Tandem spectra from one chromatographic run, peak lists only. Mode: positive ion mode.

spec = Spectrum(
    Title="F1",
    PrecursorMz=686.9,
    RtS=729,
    masses=[430.8,429.9,428.9,431.8,360.4,359.5,358.2,355.8,668.5,356.9,354.7,372.6,462.3,446.3,448.4,488.2,685.0,361.3],
    heights=[100,51,45,26,23,14,12,11,8,6,6,4,4,4,4,3,3,3]
)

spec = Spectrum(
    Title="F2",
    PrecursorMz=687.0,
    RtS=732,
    masses=[430.8,428.8,429.8,431.7,360.6,359.8,358.5,354.7,355.8,356.8,361.5,444.7,446.8,686.7,359.2,668.7,447.8,463.4],
    heights=[100,38,36,18,15,9,8,7,6,6,5,4,4,4,3,3,2,2]
)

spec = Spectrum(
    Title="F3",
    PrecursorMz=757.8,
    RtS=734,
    masses=[298.4,502.7,358.4,428.8,414.7,354.8,282.6,312.4,280.9,344.6,284.4,266.8,238.4,297.0],
    heights=[100,41,22,19,7,6,6,5,5,5,4,4,3,2]
)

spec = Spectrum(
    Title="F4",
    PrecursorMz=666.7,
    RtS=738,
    masses=[543.6,526.2,306.4,431.9,530.2,272.1,622.1,609.2,537.8,508.8,491.1,553.7,651.4],
    heights=[100,48,41,35,29,23,23,22,20,19,14,12,5]
)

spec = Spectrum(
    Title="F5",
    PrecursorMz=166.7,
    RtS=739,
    masses=[166.8,148.8,138.8,119.9,120.8,149.7,124.8,108.7,106.9,85.7,152.6,109.7,162.4,104.6,123.1,164.4,110.9],
    heights=[100,49,12,10,8,7,4,4,3,2,2,2,2,2,2,1,1]
)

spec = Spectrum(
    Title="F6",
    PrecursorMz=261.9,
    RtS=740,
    masses=[261.9,244.7,226.8,243.6,233.0,212.8,184.7,225.7,242.7,233.8,200.7,198.8,228.9,148.8,215.8,235.1,219.9,258.1],
    heights=[100,52,16,15,9,7,6,6,6,6,5,4,4,4,3,3,3,3]
)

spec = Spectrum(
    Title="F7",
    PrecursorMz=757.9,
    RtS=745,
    masses=[298.5,502.7,428.6,358.5,266.8,282.4,414.8,297.0,280.8,312.5,354.8,460.6,344.5,284.6,297.6,342.4,340.0,238.4],
    heights=[100,49,19,17,11,9,8,5,5,4,4,3,3,3,3,3,2,2]
)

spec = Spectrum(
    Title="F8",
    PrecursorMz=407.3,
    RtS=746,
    masses=[407.0,278.7,378.4,352.4,259.7,166.5,294.7,164.6,407.6,394.0,350.9,374.5,198.8,389.6,380.3,264.7,365.8,363.1],
    heights=[100,42,27,24,24,20,17,17,16,16,15,15,14,14,14,14,13,13]
)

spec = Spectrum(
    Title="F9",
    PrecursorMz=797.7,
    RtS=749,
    masses=[653.8,721.7,703.3,439.3,526.7,797.8,567.1,440.1,717.1,675.0,496.7,590.0,407.0],
    heights=[100,88,74,66,52,28,24,20,20,18,15,14,12]
)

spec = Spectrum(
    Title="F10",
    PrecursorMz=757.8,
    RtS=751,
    masses=[298.5,502.7,428.7,358.3,282.6,266.9,414.7,312.5,297.0,354.8,284.5,342.2,297.7,280.8,344.5,372.4,758.0],
    heights=[100,40,32,24,12,8,7,7,5,4,4,3,3,3,3,2,2]
)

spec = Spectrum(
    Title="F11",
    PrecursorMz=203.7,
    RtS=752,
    masses=[186.5,168.6,185.7,203.9,184.5],
    heights=[100,20,15,4,3]
)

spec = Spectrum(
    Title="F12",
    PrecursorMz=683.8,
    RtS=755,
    masses=[428.7,358.4,354.9,459.5,357.3,460.4,312.5,444.8,446.4,282.6,224.6],
    heights=[100,26,15,8,7,6,4,4,4,3,2]
)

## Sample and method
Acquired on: LCQ Advantage
Study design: Pseudomonas aeruginosa PA14 was grown with or without the bile acid taurolithocholic acid (TLCA) to see how it alters specialized metabolism. Extracts were separated into fractions A-G and analysed by tandem MS, with media-only and media plus TLCA controls.
Treatment: taurolithocholic acid (TLCA)
Run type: medium control
Project: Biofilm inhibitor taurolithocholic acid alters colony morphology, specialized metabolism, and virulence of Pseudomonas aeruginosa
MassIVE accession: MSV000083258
